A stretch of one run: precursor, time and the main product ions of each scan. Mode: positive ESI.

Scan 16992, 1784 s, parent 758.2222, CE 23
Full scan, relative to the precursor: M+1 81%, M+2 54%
m/z 106.8838, rel 49
m/z 107.9665, rel 51
m/z 118.9809, rel 44
m/z 138.0529, rel 39
m/z 149.0449, rel 89
m/z 167.0554, rel 80
m/z 168.0999, rel 39
m/z 202.0889, rel 68
m/z 203.0133, rel 47
m/z 221.0848, rel 154
m/z 225.0431, rel 114
m/z 239.0956, rel 131
m/z 281.0510, rel 323
m/z 295.1037, rel 73
m/z 299.0618, rel 1000
m/z 341.0181, rel 86
m/z 355.0706, rel 333
m/z 359.0288, rel 406
m/z 369.1236, rel 59
m/z 415.0372, rel 435
m/z 429.0892, rel 416
m/z 503.1074, rel 469
m/z 615.7936, rel 41
m/z 673.7793, rel 45

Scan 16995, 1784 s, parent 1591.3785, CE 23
m/z 202.0888, rel 1000
m/z 203.2123, rel 676
m/z 302.3757, rel 611
m/z 494.7517, rel 724
m/z 1108.2155, rel 654
m/z 1228.0125, rel 689
m/z 1457.3434, rel 663

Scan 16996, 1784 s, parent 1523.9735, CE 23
m/z 174.0634, rel 586
m/z 202.0888, rel 1000
m/z 204.6226, rel 631
m/z 327.2180, rel 617
m/z 400.8800, rel 673
m/z 429.7571, rel 850
m/z 704.9242, rel 762
m/z 746.4019, rel 625
m/z 1066.7483, rel 904
m/z 1104.6569, rel 689

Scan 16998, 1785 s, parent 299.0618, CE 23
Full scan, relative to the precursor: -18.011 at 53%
m/z 50.0662, rel 692
m/z 128.1326, rel 763
m/z 193.9458, rel 626
m/z 194.8257, rel 847
m/z 197.7790, rel 584
m/z 225.1273, rel 639
m/z 294.8238, rel 617
m/z 299.0612, rel 1000

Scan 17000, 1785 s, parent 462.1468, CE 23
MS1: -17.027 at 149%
m/z 102.0380, rel 908
m/z 162.0654, rel 890
m/z 182.2099, rel 1000
m/z 298.0668, rel 854

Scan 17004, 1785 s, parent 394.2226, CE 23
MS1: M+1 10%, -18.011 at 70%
m/z 114.1348, rel 970
m/z 142.1417, rel 980
m/z 208.8892, rel 930
m/z 224.8188, rel 1000
m/z 297.8910, rel 936

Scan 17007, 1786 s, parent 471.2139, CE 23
m/z 138.1701, rel 218
m/z 148.1603, rel 230
m/z 237.9776, rel 250
m/z 267.7842, rel 250
m/z 471.2142, rel 1000

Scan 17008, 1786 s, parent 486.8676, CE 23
m/z 72.9953, rel 860
m/z 76.8744, rel 775
m/z 103.1120, rel 919
m/z 137.1238, rel 882
m/z 207.8049, rel 906
m/z 260.1691, rel 863
m/z 415.9239, rel 1000

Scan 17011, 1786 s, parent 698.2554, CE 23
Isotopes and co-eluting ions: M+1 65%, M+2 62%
m/z 80.9476, rel 616
m/z 88.9781, rel 716
m/z 112.0144, rel 607
m/z 114.0646, rel 580
m/z 160.9339, rel 486
m/z 185.8193, rel 592
m/z 202.0889, rel 1000
m/z 221.0845, rel 890
m/z 239.0952, rel 921
m/z 290.2613, rel 786
m/z 295.1039, rel 754
m/z 327.2200, rel 591
m/z 342.2600, rel 530
m/z 345.2679, rel 518
m/z 360.6914, rel 533
m/z 369.1226, rel 979
m/z 378.9392, rel 527
m/z 575.2396, rel 625

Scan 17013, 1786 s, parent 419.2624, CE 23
m/z 78.1012, rel 852
m/z 82.0729, rel 845
m/z 130.0942, rel 933
m/z 271.7494, rel 970
m/z 280.3066, rel 869
m/z 287.2654, rel 863
m/z 350.8928, rel 971
m/z 355.0916, rel 1000

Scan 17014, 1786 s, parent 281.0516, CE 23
m/z 97.9158, rel 639
m/z 114.9053, rel 612
m/z 174.1538, rel 549
m/z 202.0889, rel 1000
m/z 251.1678, rel 674
m/z 281.0526, rel 714

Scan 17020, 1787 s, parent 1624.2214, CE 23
m/z 179.3063, rel 833
m/z 198.4310, rel 792
m/z 323.1143, rel 746
m/z 399.0631, rel 1000
m/z 460.6209, rel 892
m/z 684.9420, rel 774

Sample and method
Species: Homo sapiens
Acquired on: Thermo Orbitrap Exploris 240
Strain: HFF-hTERT fibroblasts
Treatment: mock infection
Material: cultured fibroblast cells
Time: 72 hours post infection
Sample: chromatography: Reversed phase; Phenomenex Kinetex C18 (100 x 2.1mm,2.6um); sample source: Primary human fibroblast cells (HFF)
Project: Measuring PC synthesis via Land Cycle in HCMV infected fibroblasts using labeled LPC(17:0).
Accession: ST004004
